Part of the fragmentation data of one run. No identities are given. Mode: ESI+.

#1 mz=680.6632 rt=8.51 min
0-5%: 264.2692, 439.2012, 495.2616, 551.3244, 604.6000, 607.3923, 622.6111, 662.6492 | 5-25%: 59.0635, 663.4521 | 60-100%: 680.6646

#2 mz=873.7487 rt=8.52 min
5-25%: 184.0737, 873.7505 | 60-100%: 815.6971

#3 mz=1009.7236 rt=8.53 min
5-25%: 184.0732, 1009.7269 | 60-100%: 815.6956

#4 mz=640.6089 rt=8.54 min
0-5%: 623.5545 | 5-25%: 339.2884 | 25-60%: 341.3044 | 60-100%: 605.5476

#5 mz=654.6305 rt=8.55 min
0-5%: 195.0426, 264.2771, 283.2653, 300.2844, 311.3002, 318.2993, 339.2804, 409.3196, 549.4797, 549.5018, 581.2394, 606.6189, 652.5042 | 5-25%: 618.6054, 619.5727, 637.2999 | 25-60%: 636.6266 | 60-100%: 654.6355

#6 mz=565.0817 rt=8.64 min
0-5%: 116.9687 | 5-25%: 195.0340, 310.9944, 329.0094, 550.6301, 565.0784 | 60-100%: 371.0550

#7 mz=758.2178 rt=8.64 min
0-5%: 147.0663, 149.0448, 184.0757, 207.0343, 221.0840, 225.0454, 267.0015, 295.0999, 299.0652, 326.9585, 326.9734, 359.0282, 563.0788, 741.1843, 755.7989 | 5-25%: 281.0522, 341.0197, 355.0706, 415.0360, 429.0844, 503.1054 | 60-100%: 758.2196

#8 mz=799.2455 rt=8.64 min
0-5%: 184.0749, 605.0639, 605.0870, 654.5963, 654.6180, 759.5804, 760.5803, 782.5623 | 5-25%: 59.0637, 217.0179, 411.0508 | 60-100%: 799.2440

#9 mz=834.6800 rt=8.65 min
0-5%: 59.0618, 86.0966, 346.0096, 387.2878, 614.6255, 632.6188, 651.5415, 655.6023, 670.6196, 693.5998, 693.6202, 775.5585, 775.5781, 776.6338, 776.6633, 778.6134, 805.1472, 815.6974, 817.6826, 830.7120 | 5-25%: 184.0729, 805.1354 | 60-100%: 834.6749

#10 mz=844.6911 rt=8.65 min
0-5%: 197.0391, 654.6039, 778.6274, 792.6086 | 5-25%: 116.9686, 185.0736, 196.0352, 632.6418, 654.6198, 654.6414, 668.6126, 668.6326, 778.6021, 792.6384, 837.6520, 838.6902 | 25-60%: 184.0718, 837.6893 | 60-100%: 195.0371, 786.5831, 786.6099

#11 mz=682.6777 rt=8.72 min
0-5%: 282.2777, 496.2740, 497.2693, 553.3245, 563.5454, 601.5933, 601.6210 | 5-25%: 59.0638, 264.2693, 265.2754, 618.6022, 665.4626 | 25-60%: 619.6219, 637.6362 | 60-100%: 682.6779

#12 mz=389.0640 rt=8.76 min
0-5%: 134.9784 | 5-25%: 371.0534, 389.0657 | 25-60%: 116.9683 | 60-100%: 195.0361

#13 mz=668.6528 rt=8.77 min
0-5%: 264.2654, 339.2867, 368.3787, 412.3841, 474.2736, 632.6144 | 5-25%: 282.2818, 297.2805, 300.2852, 633.5692 | 25-60%: 650.6407 | 60-100%: 668.6483

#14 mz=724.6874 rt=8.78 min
0-5%: 234.1830, 339.2487 | 5-25%: 59.0621, 707.5790, 707.5978, 707.6260 | 25-60%: 619.6384, 707.3726, 707.5077 | 60-100%: 369.3536, 724.6874

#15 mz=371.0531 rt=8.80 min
0-5%: 101.0611, 152.9916, 192.8923, 250.9934, 268.9509, 310.9854, 353.0642 | 5-25%: 59.0644, 268.9438, 310.9730, 311.0078, 329.0126, 332.9531, 353.0351 | 25-60%: 116.9694 | 60-100%: 195.0383, 371.0565

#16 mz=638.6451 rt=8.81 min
0-5%: 250.2534, 251.2573, 339.2925, 603.5228, 621.2911, 621.3207 | 5-25%: 264.2706, 265.2718, 266.2780, 602.6049, 619.6302 | 25-60%: 638.6370 | 60-100%: 620.6268

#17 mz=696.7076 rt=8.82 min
0-5%: 161.1294 | 5-25%: 59.0637, 293.2072, 311.2228, 679.5690 | 60-100%: 369.3524

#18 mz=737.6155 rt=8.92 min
0-5%: 195.0375, 195.9914, 264.2658, 278.2826, 302.3060, 431.2800, 432.2877, 449.2953, 450.2935, 579.5558, 619.6167, 620.6211, 620.6376, 629.5807, 638.6711, 650.6384, 677.4857, 696.3562, 702.5969, 702.7009, 719.5082, 719.5820, 720.5193, 720.5474, 735.2800, 735.3875 | 5-25%: 59.0640, 614.6313, 632.6343, 638.6310, 702.5640, 720.5835 | 60-100%: 737.6157

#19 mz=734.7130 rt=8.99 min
0-5%: 86.1021, 107.0820, 124.9989, 165.1625, 195.0387, 263.2460, 292.2969, 329.0096, 356.9708, 435.3268, 437.3507, 489.3906, 517.4225, 519.4293, 551.5088, 601.5046, 609.2480, 627.2623, 627.2715, 658.6339, 669.3628, 674.6439 | 5-25%: 59.0655, 184.0727, 437.3649, 463.3682, 635.6508 | 60-100%: 734.7057

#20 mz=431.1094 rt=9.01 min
5-25%: 116.9676, 134.9820, 431.1146 | 60-100%: 195.0375, 237.0833

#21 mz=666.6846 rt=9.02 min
0-5%: 264.2628, 265.2629, 311.3098, 575.5009, 607.5834, 649.6391 | 5-25%: 59.0626, 279.2891, 311.2905, 607.5609, 630.6351, 631.6058, 648.6880, 649.3071 | 25-60%: 648.6542 | 60-100%: 666.6776

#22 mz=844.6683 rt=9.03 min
0-5%: 116.9678, 632.6362 | 5-25%: 184.0738, 786.5981 | 25-60%: 195.0362 | 60-100%: 844.6809

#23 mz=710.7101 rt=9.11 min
0-5%: 265.2816, 266.2824, 278.2870, 279.2861, 479.4069, 617.6313, 629.6707, 634.6448, 646.6415, 652.6724, 665.6444, 669.2379, 686.6248, 686.6537 | 5-25%: 59.0639, 647.6436, 665.6664 | 60-100%: 710.7087

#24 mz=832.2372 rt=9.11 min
0-5%: 207.0352, 221.0857, 239.0907, 266.9961, 281.0512, 299.0633, 326.9643, 341.0223, 415.0363, 429.0797, 429.1007, 503.1030, 600.5162, 669.9465, 709.3906, 815.2073 | 5-25%: 184.0745 | 25-60%: 355.0695 | 60-100%: 832.2393

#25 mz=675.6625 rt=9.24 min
0-5%: 658.6395 | 5-25%: 675.6653 | 25-60%: 360.3529 | 60-100%: 640.6282

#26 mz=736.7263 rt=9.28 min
0-5%: 71.0879, 179.0045, 285.2500, 431.2748, 495.4354, 575.5253, 718.7201 | 5-25%: 59.0636, 449.2906, 451.2672, 479.4084, 547.4529, 603.5495, 701.5529, 701.5743, 701.7220, 719.5613, 719.5966 | 25-60%: 437.3617, 463.3782, 465.3904, 491.4047, 493.4160, 519.4378, 521.4536, 547.4753, 575.5011 | 60-100%: 439.3762, 736.7289

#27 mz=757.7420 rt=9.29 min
0-5%: 83.0855, 184.0711, 337.2362, 338.2471, 355.2473, 696.5815, 697.5936, 697.6043, 697.6287, 755.3033, 755.7844 | 5-25%: 697.5782 | 25-60%: 100.1134 | 60-100%: 757.7451

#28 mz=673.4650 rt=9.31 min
0-5%: 570.3855, 638.5735 | 5-25%: 560.0647, 641.6331 | 25-60%: 358.3444 | 60-100%: 638.6134

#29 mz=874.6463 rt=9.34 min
0-5%: 857.7256 | 25-60%: 217.0184 | 60-100%: 680.6143, 874.6452

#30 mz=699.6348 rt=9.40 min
0-5%: 426.3828 | 5-25%: 59.0620, 579.5573 | 25-60%: 680.6077 | 60-100%: 699.6351

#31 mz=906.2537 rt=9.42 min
0-5%: 184.0705, 207.0346, 221.0830, 281.0486, 295.1104, 341.0154, 359.0217, 415.0308, 475.0121, 489.0608, 503.1107, 577.1475, 847.6897, 889.1957 | 5-25%: 355.0720, 429.0862 | 60-100%: 906.2535

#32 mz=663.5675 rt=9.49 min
0-5%: 217.1949, 229.1928 | 5-25%: 277.2185, 495.2621, 607.3978 | 25-60%: 295.2268, 663.5641 | 60-100%: 369.3512

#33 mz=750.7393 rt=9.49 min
0-5%: 285.2337, 294.2831, 465.3983, 477.3922, 477.4083, 491.4153, 494.4836, 522.5179, 533.4545, 535.4512, 547.4634, 709.4020, 732.7308 | 5-25%: 59.0648, 451.3850, 453.3946, 481.4208, 491.4008, 493.4185, 493.4341, 505.4152, 519.4368, 521.4523, 521.4636, 535.4750, 549.4630, 549.4902, 563.4917, 575.4893, 577.5274, 709.3715, 732.7067, 733.6289 | 25-60%: 479.4077, 507.4444 | 60-100%: 750.7393

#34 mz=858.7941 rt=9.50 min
0-5%: 613.4853 | 5-25%: 195.0364, 573.4932, 575.5068, 841.6866 | 25-60%: 549.4825, 858.7968 | 60-100%: 547.4694

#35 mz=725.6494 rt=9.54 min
5-25%: 325.2988, 452.3849, 469.3738, 538.4728, 621.0363, 666.4760, 690.6257 | 25-60%: 59.0633, 524.4617 | 60-100%: 707.7063

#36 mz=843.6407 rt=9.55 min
0-5%: 59.0626, 95.0884, 439.3431, 478.3398, 522.4597, 522.5242, 524.4666, 543.4425, 544.4481, 547.4753, 561.3989, 598.5015, 600.4953, 601.5367, 621.4919, 785.6252, 825.7289, 826.6376, 840.9783 | 5-25%: 184.0704, 523.4699, 545.4484, 546.4570, 808.7417, 825.6754, 826.6854, 826.7581 | 25-60%: 785.5740 | 60-100%: 843.6513

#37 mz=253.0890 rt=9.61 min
5-25%: 134.9787, 253.0917 | 25-60%: 59.0634 | 60-100%: 116.9687, 195.0371

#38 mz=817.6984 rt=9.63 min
0-5%: 59.0632, 185.0746, 195.0433, 517.4231, 519.4261, 520.4323, 520.5084, 545.4566, 576.5098, 600.4881, 602.5129, 757.6014, 759.6519, 764.7053, 800.6385, 800.6765, 800.7568 | 5-25%: 184.0741, 759.5768 | 60-100%: 817.6998

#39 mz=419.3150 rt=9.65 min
0-5%: 127.1567 | 5-25%: 57.0762, 59.0618, 71.0884, 85.1086, 237.0721, 314.9863 | 25-60%: 149.0261, 275.1615 | 60-100%: 419.3097

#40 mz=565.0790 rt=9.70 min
0-5%: 116.9694, 268.9497 | 5-25%: 195.0353, 310.9958, 329.0084, 565.0727 | 60-100%: 371.0534

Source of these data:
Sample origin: Homo sapiens
Run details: treatment: aromatase inhibitor therapy; time: 3 months; method: positive mode; material: serum; clinical group: stopped therapy within 6 months due to arthralgia
Title: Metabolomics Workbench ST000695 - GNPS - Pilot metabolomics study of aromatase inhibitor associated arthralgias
